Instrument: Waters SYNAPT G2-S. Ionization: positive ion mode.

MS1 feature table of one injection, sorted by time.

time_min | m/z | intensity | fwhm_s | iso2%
4.39 | 581.668 | 4.0e2 | 5 | -
4.40 | 451.124 | 5.2e2 | 5 | -
4.40 | 435.128 | 4.5e2 | 3 | -
4.40 | 152.107 | 4.1e2 | 4 | -
4.40 | 251.162 | 3.4e2 | 15 | -
4.42 | 275.092 | 1.7e3 | 5 | -
4.42 | 259.097 | 1.5e3 | 4 | -
4.42 | 107.049 | 8.9e2 | 5 | -
4.42 | 475.087 | 6.4e2 | 5 | -
4.42 | 321.038 | 4.9e2 | 5 | -
4.42 | 272.064 | 4.7e2 | 29 | -
4.44 | 497.069 | 8.6e2 | 5 | -
4.44 | 362.199 | 5.1e2 | 7 | -
4.46 | 227.070 | 6.3e2 | 4 | -
4.46 | 297.140 | 4.9e2 | 11 | -
4.46 | 247.134 | 3.8e2 | 13 | -
4.47 | 325.212 | 4.2e3 | 4 | -
4.47 | 277.047 | 3.6e3 | 5 | -
4.47 | 239.059 | 1.5e3 | 5 | -
4.47 | 265.143 | 1.0e3 | 11 | -
4.47 | 223.094 | 8.1e2 | 8 | -
4.47 | 147.010 | 7.4e2 | 4 | -
4.47 | 165.092 | 6.9e2 | 6 | -
4.47 | 339.018 | 6.7e2 | 5 | -
4.47 | 199.075 | 6.4e2 | 4 | -
4.47 | 299.091 | 5.8e2 | 5 | -
4.47 | 434.123 | 3.6e2 | 5 | -
4.47 | 720.414 | 3.4e2 | 5 | -
4.49 | 412.142 | 8.4e3 | 5 | 7
4.49 | 364.139 | 2.9e3 | 4 | -
4.49 | 372.238 | 2.0e3 | 6 | -
4.49 | 396.111 | 1.3e3 | 4 | -
4.49 | 458.202 | 1.1e3 | 5 | -
4.49 | 188.107 | 1.1e3 | 5 | -
4.49 | 322.126 | 1.1e3 | 4 | -
4.49 | 236.111 | 9.1e2 | 5 | -
4.49 | 156.015 | 7.6e2 | 5 | -
4.49 | 247.132 | 6.6e2 | 7 | -
4.49 | 267.121 | 5.6e2 | 5 | -
4.49 | 173.084 | 5.1e2 | 6 | -
4.49 | 463.158 | 4.8e2 | 4 | -
4.49 | 266.141 | 4.1e2 | 17 | -
4.49 | 151.076 | 3.4e2 | 7 | -
4.49 | 411.132 | 3.4e2 | 7 | -
4.51 | 304.115 | 1.1e3 | 4 | -
4.51 | 163.040 | 8.7e2 | 5 | -
4.51 | 293.136 | 3.7e2 | 10 | -
4.52 | 123.044 | 1.3e3 | 5 | -
4.52 | 390.122 | 5.5e2 | 4 | -
4.52 | 157.023 | 4.4e2 | 4 | -
4.52 | 171.150 | 3.6e2 | 33 | -
4.54 | 267.137 | 3.7e2 | 8 | -
4.56 | 353.066 | 1.2e3 | 6 | -
4.58 | 232.181 | 1.9e3 | 5 | -
4.58 | 276.170 | 9.2e2 | 6 | -
4.58 | 237.148 | 7.7e2 | 6 | -
4.58 | 363.137 | 6.9e2 | 6 | -
4.58 | 379.168 | 6.9e2 | 5 | -
4.58 | 261.112 | 5.5e2 | 5 | -
4.58 | 297.169 | 4.8e2 | 6 | -
4.58 | 221.154 | 4.2e2 | 26 | -
4.60 | 226.144 | 3.5e3 | 5 | -
4.60 | 406.186 | 2.9e3 | 5 | -
4.60 | 266.136 | 2.3e3 | 5 | -
4.60 | 390.155 | 1.3e3 | 4 | -
4.60 | 360.147 | 5.8e2 | 13 | -
4.60 | 194.118 | 5.6e2 | 8 | -
4.60 | 376.216 | 5.3e2 | 6 | -
4.60 | 272.148 | 5.3e2 | 5 | -
4.60 | 136.922 | 4.7e2 | 15 | -
4.60 | 263.089 | 4.5e2 | 6 | -
4.60 | 232.990 | 4.5e2 | 8 | -
4.60 | 151.112 | 4.0e2 | 12 | -
4.60 | 244.154 | 3.6e2 | 6 | -
4.62 | 109.102 | 5.1e2 | 7 | -
4.62 | 113.964 | 5.0e2 | 40 | -
4.62 | 209.118 | 4.2e2 | 7 | -
4.64 | 150.092 | 1.5e3 | 6 | -
4.64 | 168.102 | 4.9e2 | 6 | -
4.64 | 256.132 | 3.4e2 | 3 | -
4.66 | 196.954 | 5.8e2 | 62 | -
4.67 | 285.076 | 2.7e3 | 5 | -
4.67 | 125.987 | 3.7e2 | 20 | -
4.69 | 256.154 | 6.2e2 | 7 | -
4.69 | 233.152 | 5.2e2 | 5 | -
4.69 | 278.136 | 4.1e2 | 6 | -
4.69 | 543.092 | 3.7e2 | 5 | -
4.71 | 467.094 | 1.8e3 | 6 | -
4.71 | 193.159 | 1.4e3 | 5 | -
4.71 | 447.093 | 1.2e3 | 7 | -
4.71 | 409.183 | 1.0e3 | 5 | -
4.71 | 175.149 | 9.8e2 | 6 | -
4.71 | 415.131 | 8.8e2 | 5 | -
4.71 | 304.116 | 8.1e2 | 5 | -
4.71 | 343.222 | 6.9e2 | 5 | -
4.71 | 236.130 | 5.9e2 | 5 | -
4.71 | 147.117 | 5.6e2 | 6 | -
4.71 | 297.144 | 4.9e2 | 28 | -
4.71 | 223.131 | 4.0e2 | 5 | -
4.71 | 123.117 | 3.7e2 | 12 | -
4.72 | 201.149 | 1.9e3 | 5 | -
4.72 | 399.162 | 1.5e3 | 5 | -
4.72 | 165.128 | 6.9e2 | 6 | -
4.72 | 359.170 | 5.1e2 | 8 | -
4.72 | 183.139 | 4.5e2 | 9 | -
4.72 | 314.137 | 4.3e2 | 5 | -
4.74 | 278.085 | 6.9e2 | 5 | -
4.74 | 260.074 | 6.7e2 | 5 | -
4.74 | 251.137 | 5.3e2 | 5 | -
4.76 | 239.059 | 1.4e3 | 5 | -
4.76 | 223.094 | 8.7e2 | 5 | -
4.76 | 309.179 | 4.3e2 | 4 | -
4.76 | 165.091 | 4.2e2 | 6 | -
4.76 | 324.184 | 3.8e2 | 5 | -
4.76 | 164.108 | 3.5e2 | 15 | -
4.78 | 253.155 | 2.2e3 | 5 | -
4.78 | 327.123 | 2.0e3 | 4 | -
4.78 | 222.110 | 1.1e3 | 5 | -
4.78 | 323.183 | 9.7e2 | 5 | -
4.78 | 299.091 | 6.9e2 | 5 | -
4.78 | 139.039 | 3.4e2 | 31 | -
4.79 | 200.128 | 5.8e3 | 4 | -
4.79 | 125.097 | 1.5e3 | 5 | -
4.79 | 238.076 | 1.0e3 | 5 | -
4.79 | 285.112 | 8.0e2 | 6 | -
4.79 | 249.147 | 6.3e2 | 5 | -
4.79 | 397.126 | 6.1e2 | 6 | -
4.79 | 396.239 | 4.5e2 | 6 | -
4.79 | 298.107 | 4.3e2 | 6 | -
4.81 | 373.182 | 3.4e2 | 5 | -
4.83 | 149.060 | 1.3e3 | 6 | -
4.84 | 308.148 | 5.7e2 | 4 | -
4.87 | 286.201 | 1.5e3 | 5 | -
4.87 | 267.136 | 4.4e2 | 6 | -
4.87 | 177.127 | 3.6e2 | 13 | -
4.89 | 226.054 | 2.6e3 | 6 | -
4.89 | 233.119 | 6.4e2 | 10 | -
4.89 | 309.130 | 5.7e2 | 5 | -
4.89 | 482.165 | 4.9e2 | 5 | -
4.89 | 174.092 | 4.5e2 | 7 | -
4.91 | 473.233 | 6.9e2 | 8 | -
4.91 | 228.160 | 4.1e2 | 5 | -
4.91 | 293.137 | 3.7e2 | 10 | -
4.91 | 123.045 | 3.5e2 | 6 | -
4.92 | 299.091 | 1.3e3 | 5 | -
4.92 | 289.107 | 6.1e2 | 6 | -
4.92 | 526.189 | 5.0e2 | 4 | -
4.92 | 333.133 | 3.6e2 | 6 | -
4.94 | 417.155 | 1.6e3 | 6 | -
4.94 | 475.123 | 1.5e3 | 6 | -
4.94 | 268.155 | 5.4e2 | 7 | -
4.94 | 182.117 | 4.8e2 | 7 | -
4.96 | 164.107 | 1.6e3 | 6 | -
4.96 | 441.201 | 8.9e2 | 5 | -
4.96 | 182.120 | 4.2e2 | 4 | -
4.98 | 232.095 | 1.7e3 | 6 | -
4.98 | 150.092 | 1.5e3 | 5 | -
4.98 | 153.055 | 1.2e3 | 5 | -
4.98 | 463.184 | 1.0e3 | 5 | -
4.98 | 191.107 | 6.6e2 | 5 | -
4.98 | 410.182 | 5.3e2 | 5 | -
4.98 | 394.150 | 4.7e2 | 7 | -
4.98 | 387.163 | 3.6e2 | 6 | -
4.99 | 251.162 | 1.6e3 | 6 | -
4.99 | 209.117 | 1.2e3 | 8 | -
4.99 | 411.162 | 1.2e3 | 5 | -
4.99 | 194.118 | 7.1e2 | 7 | -
4.99 | 130.066 | 6.0e2 | 4 | -
4.99 | 295.103 | 4.9e2 | 5 | -
4.99 | 107.050 | 4.1e2 | 7 | -
4.99 | 379.170 | 3.8e2 | 4 | -
5.01 | 230.118 | 1.7e3 | 5 | -
5.01 | 445.204 | 1.4e3 | 4 | -
5.01 | 440.249 | 1.3e3 | 5 | -
5.01 | 144.992 | 7.6e2 | 43 | -
5.01 | 298.200 | 4.6e2 | 8 | -
5.01 | 411.139 | 4.4e2 | 5 | -
5.01 | 303.159 | 3.5e2 | 6 | -
5.01 | 263.164 | 3.5e2 | 9 | -
5.03 | 200.128 | 3.1e3 | 5 | -
5.03 | 125.097 | 5.8e2 | 7 | -
5.03 | 325.145 | 5.5e2 | 10 | -
5.03 | 222.110 | 5.4e2 | 6 | -
5.03 | 295.151 | 5.1e2 | 10 | -
5.03 | 175.149 | 3.7e2 | 8 | -
5.04 | 252.124 | 3.7e2 | 8 | -
5.06 | 396.238 | 2.4e3 | 6 | -
5.06 | 219.138 | 5.7e2 | 9 | -
5.06 | 462.233 | 4.0e2 | 4 | -
5.06 | 291.133 | 3.7e2 | 4 | -
5.08 | 237.149 | 1.2e3 | 7 | -
5.08 | 411.192 | 1.1e3 | 5 | -
5.08 | 433.173 | 1.0e3 | 5 | -
5.08 | 267.157 | 7.1e2 | 5 | -
5.08 | 444.166 | 4.6e2 | 4 | -
5.08 | 192.102 | 4.5e2 | 4 | -
5.08 | 263.127 | 4.2e2 | 7 | -
5.10 | 342.227 | 1.3e3 | 5 | -
5.10 | 277.141 | 7.9e2 | 4 | -
5.11 | 443.195 | 2.0e3 | 6 | -
